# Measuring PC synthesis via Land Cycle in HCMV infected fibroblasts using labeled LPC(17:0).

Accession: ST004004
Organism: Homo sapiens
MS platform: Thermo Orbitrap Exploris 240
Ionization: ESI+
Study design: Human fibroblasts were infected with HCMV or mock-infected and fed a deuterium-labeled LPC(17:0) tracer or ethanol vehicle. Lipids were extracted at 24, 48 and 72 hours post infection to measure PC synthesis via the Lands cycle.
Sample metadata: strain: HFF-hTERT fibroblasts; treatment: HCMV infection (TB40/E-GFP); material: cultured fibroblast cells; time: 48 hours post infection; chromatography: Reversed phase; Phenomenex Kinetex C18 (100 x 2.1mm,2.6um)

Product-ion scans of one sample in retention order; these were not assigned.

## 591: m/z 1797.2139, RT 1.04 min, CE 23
419.9614;88%
646.6260;88%
738.2466;85%
1466.4076;94%
1484.3859;100%

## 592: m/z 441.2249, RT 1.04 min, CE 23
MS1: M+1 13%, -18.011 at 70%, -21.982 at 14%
110.8644;89%
203.2459;92%
224.9488;100%
295.7203;88%
312.3879;88%
431.1347;89%

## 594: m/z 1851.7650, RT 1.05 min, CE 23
165.2791;81%
192.1730;91%
213.0765;85%
215.2232;90%
216.9297;83%
223.4552;79%
225.3367;93%
226.2932;92%
260.3176;83%
291.0735;94%
307.8309;83%
391.0686;94%
830.2648;100%
968.5295;98%
1562.2972;94%
1699.5409;95%

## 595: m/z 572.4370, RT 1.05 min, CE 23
86.0550;95%
197.7753;89%
279.7185;92%
383.1428;100%
461.9978;96%

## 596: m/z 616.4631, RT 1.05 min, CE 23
118.1324;85%
281.7825;87%
322.9477;90%
419.3830;88%
452.6642;100%
614.6927;90%

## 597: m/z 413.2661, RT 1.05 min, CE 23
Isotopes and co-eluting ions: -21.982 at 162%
65.0566;15%
198.1510;16%
199.2042;17%
203.0704;16%
208.9879;16%
230.1422;21%
357.2067;22%
413.2652;100%

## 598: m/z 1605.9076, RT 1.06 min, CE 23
167.0422;64%
649.8492;79%
924.1271;69%
1204.9089;76%
1386.1219;73%
1519.6138;100%

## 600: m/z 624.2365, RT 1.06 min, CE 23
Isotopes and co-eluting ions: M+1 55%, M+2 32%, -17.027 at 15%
110.9129;74%
132.9032;73%
140.0409;77%
149.9313;73%
239.0946;100%
460.3521;74%

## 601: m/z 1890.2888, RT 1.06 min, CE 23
177.2044;92%
195.5448;92%
205.3931;95%
821.7211;100%

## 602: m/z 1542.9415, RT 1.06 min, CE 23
150.2483;83%
170.7209;87%
200.7352;91%
237.3134;76%
273.7900;97%
291.5729;100%
309.4406;97%
864.9793;83%
943.1570;99%

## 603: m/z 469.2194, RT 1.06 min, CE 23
56.8996;25%
107.8811;26%
112.1503;24%
149.1683;25%
165.8396;26%
245.1645;24%
361.2307;29%
469.2204;100%

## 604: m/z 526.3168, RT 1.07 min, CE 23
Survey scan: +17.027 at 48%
119.8971;89%
130.9857;100%
207.1997;86%
268.9408;80%

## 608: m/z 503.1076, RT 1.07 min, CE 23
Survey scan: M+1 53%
123.9860;29%
149.0451;59%
167.0557;46%
281.0513;46%
299.0614;100%
415.0363;84%
453.9557;32%

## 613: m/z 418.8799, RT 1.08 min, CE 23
69.8918;79%
287.1144;80%
331.7224;87%
339.9523;80%
354.8491;100%
387.4311;68%
410.1810;79%

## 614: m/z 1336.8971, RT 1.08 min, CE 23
182.1329;93%
280.7261;100%
281.2408;89%
308.7672;86%
345.1235;93%
348.0968;87%
503.7845;93%

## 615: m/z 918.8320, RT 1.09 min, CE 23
203.0701;100%
422.2236;96%
708.6086;92%
755.9766;97%

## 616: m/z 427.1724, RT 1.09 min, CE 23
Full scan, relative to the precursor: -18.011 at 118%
78.9362;22%
106.1320;22%
129.0364;24%
137.1259;25%
155.0155;24%
199.9676;24%
220.9283;23%
304.0689;25%
427.1725;100%

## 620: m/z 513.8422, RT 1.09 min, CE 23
56.4587;77%
60.6020;75%
64.2574;82%
67.8653;76%
108.4041;100%
114.7746;70%
138.6596;74%
186.0646;75%
207.2843;72%
256.5799;78%
299.3843;83%

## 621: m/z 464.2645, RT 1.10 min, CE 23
66.8843;76%
77.8903;73%
78.8903;66%
92.0010;100%
207.2335;84%
312.0286;82%

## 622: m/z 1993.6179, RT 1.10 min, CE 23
176.6120;92%
185.4049;95%
217.3344;95%
217.7726;84%
327.1509;86%
350.4473;94%
428.9495;86%
754.1729;93%
1222.2937;91%
1630.3157;100%
1738.2307;96%

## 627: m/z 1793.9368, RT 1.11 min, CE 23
155.9747;82%
169.3983;85%
180.6792;86%
222.8014;93%
226.6027;100%
239.1020;90%
254.2601;76%
287.7096;87%
349.1557;87%
427.2302;95%
570.0494;89%
904.0823;96%

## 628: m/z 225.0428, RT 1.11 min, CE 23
162.8131;28%
199.2540;30%
202.0655;48%
225.0426;100%

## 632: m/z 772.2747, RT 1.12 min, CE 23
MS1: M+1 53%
116.0925;74%
150.8806;92%
205.8593;85%
239.0949;97%
369.1214;100%
404.4065;84%
524.5579;88%

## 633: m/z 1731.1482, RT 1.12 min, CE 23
188.3197;86%
435.7478;88%
524.9388;87%
881.3497;100%

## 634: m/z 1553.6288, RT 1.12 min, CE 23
288.7020;85%
292.3932;75%
472.6610;84%
537.5583;74%
812.0653;80%
1011.7704;84%
1284.7240;100%
1533.9962;94%

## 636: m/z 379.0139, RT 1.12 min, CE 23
64.4797;98%
77.7688;87%
120.3645;83%
272.0068;90%
329.9746;100%

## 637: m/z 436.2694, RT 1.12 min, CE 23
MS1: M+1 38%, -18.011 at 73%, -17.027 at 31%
68.9193;100%
154.8511;74%
356.9323;76%
363.0453;73%
387.6902;79%

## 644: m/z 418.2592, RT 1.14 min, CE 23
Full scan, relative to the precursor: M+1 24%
65.9024;100%
231.1673;100%
298.3688;92%
313.9079;90%
327.3298;89%
350.1981;95%
402.1314;96%

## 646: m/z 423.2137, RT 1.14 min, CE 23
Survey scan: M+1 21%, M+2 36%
67.0404;6%
142.1522;6%
161.9598;6%
379.9604;6%
393.2206;7%
423.2138;100%

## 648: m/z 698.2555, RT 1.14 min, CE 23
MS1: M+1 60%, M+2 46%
75.9845;37%
239.0949;39%
278.9447;39%
295.1026;100%
369.1227;82%
